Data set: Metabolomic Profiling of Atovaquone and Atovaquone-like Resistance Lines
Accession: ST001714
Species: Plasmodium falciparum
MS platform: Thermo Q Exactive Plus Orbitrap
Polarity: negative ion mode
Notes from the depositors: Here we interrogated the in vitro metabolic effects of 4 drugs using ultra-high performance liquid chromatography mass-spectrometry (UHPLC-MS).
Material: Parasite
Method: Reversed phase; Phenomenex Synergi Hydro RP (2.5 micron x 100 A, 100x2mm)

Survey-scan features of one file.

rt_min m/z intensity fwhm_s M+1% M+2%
18.10 469.292 3.0e5 7 30 -
18.10 450.298 2.7e5 8 30 -
18.10 457.328 1.9e5 12 25 -
18.10 540.365 1.2e5 12 28 -
18.10 399.250 6.6e4 9 - -
18.10 543.365 5.8e4 18 - -
18.11 284.150 1.9e5 10 16 -
18.11 470.323 1.9e5 8 23 -
18.11 390.151 1.8e5 9 22 -
18.11 497.323 1.2e5 9 36 -
18.11 557.282 1.1e5 7 37 -
18.11 539.334 1.1e5 9 32 -
18.11 491.274 1.0e5 6 - -
18.11 484.339 9.8e4 13 - -
18.11 483.308 7.3e4 15 - -
18.11 580.433 7.1e4 8 - -
18.11 482.360 6.4e4 9 - -
18.12 262.121 2.4e5 8 - -
18.12 497.359 2.2e5 8 27 -
18.12 507.344 2.1e5 9 28 -
18.12 385.271 1.9e5 9 - -
18.12 413.266 9.0e4 9 - -
18.12 282.135 8.5e4 12 - -
18.12 510.391 8.3e4 6 34 -
18.12 264.118 8.1e4 7 - -
18.12 311.122 7.0e4 8 - -
18.12 290.158 6.9e4 7 - -
18.12 533.237 6.8e4 6 - -
18.12 336.179 6.4e4 8 - -
18.12 761.617 5.4e4 4 - -
18.13 509.359 3.0e5 9 27 -
18.13 386.255 2.8e5 8 20 -
18.13 523.339 2.6e5 8 31 -
18.13 495.344 2.3e5 7 27 -
18.13 294.132 1.5e5 10 16 -
18.13 527.370 1.4e5 9 29 -
18.13 479.230 1.4e5 9 - -
18.13 511.339 1.3e5 9 27 -
18.13 493.328 1.3e5 10 - -
18.13 436.318 1.3e5 9 30 -
18.13 512.370 1.1e5 8 34 -
18.13 324.122 1.1e5 6 - -
18.13 973.547 9.9e4 5 49 -
18.13 538.386 8.8e4 11 35 -
18.13 481.292 8.1e4 8 - -
18.13 495.308 6.9e4 9 - -
18.13 521.323 6.8e4 9 - -
18.13 395.219 6.5e4 8 - -
18.13 672.290 6.0e4 8 - -
18.13 465.297 5.7e4 8 - -
18.13 352.286 5.5e4 9 - -
18.14 514.169 2.0e5 8 29 -
18.14 322.133 1.6e5 8 - -
18.14 628.283 1.6e5 8 39 -
18.14 526.386 1.2e5 9 35 -
18.14 538.349 9.7e4 7 - -
18.14 542.381 7.0e4 9 - -
18.14 400.234 5.5e4 11 - -
18.14 553.350 5.3e4 9 - -
18.14 567.457 5.1e4 9 - -
18.14 535.339 4.7e4 9 - -
18.15 509.323 9.0e4 10 - -
18.15 507.306 5.4e4 6 - -
18.15 366.140 4.8e4 9 - -
18.16 468.344 8.2e4 10 - -
18.16 389.230 5.0e4 9 - -
18.17 568.470 1.2e5 8 - -
18.17 250.158 9.9e4 6 - -
18.17 508.375 7.1e4 22 35 -
18.17 449.263 6.8e4 4 - -
18.17 500.334 6.2e4 7 - -
18.17 507.269 5.8e4 3 - -
18.18 272.150 2.9e5 6 14 -
18.18 524.370 2.6e5 10 35 -
18.18 566.454 1.3e5 10 - -
18.18 468.245 1.1e5 5 - -
18.18 347.038 1.1e5 25 - -
18.18 402.342 1.1e5 10 - -
18.18 267.172 1.0e5 6 - -
18.18 513.354 9.7e4 11 - -
18.18 574.386 7.8e4 4 45 -
18.18 481.309 5.7e4 5 - -
18.19 522.355 2.1e5 7 29 -
18.19 260.150 1.6e5 7 - -
18.19 410.204 1.4e5 5 - -
18.19 369.276 1.4e5 9 24 -
18.19 252.124 1.2e5 10 - -
18.19 455.349 1.2e5 5 26 -
18.19 483.344 1.0e5 7 - -
18.19 495.417 8.7e4 9 - -
18.19 377.294 8.0e4 6 - -
18.19 539.370 6.0e4 11 - -
18.19 355.162 6.0e4 15 - -
18.19 687.445 5.8e4 6 - -
18.19 521.360 5.5e4 7 - -
18.19 331.180 5.4e4 6 - -
18.19 499.339 5.3e4 12 - -
18.19 468.209 5.1e4 4 - -
18.19 582.485 4.8e4 6 - -
18.20 369.177 3.1e5 16 15 -
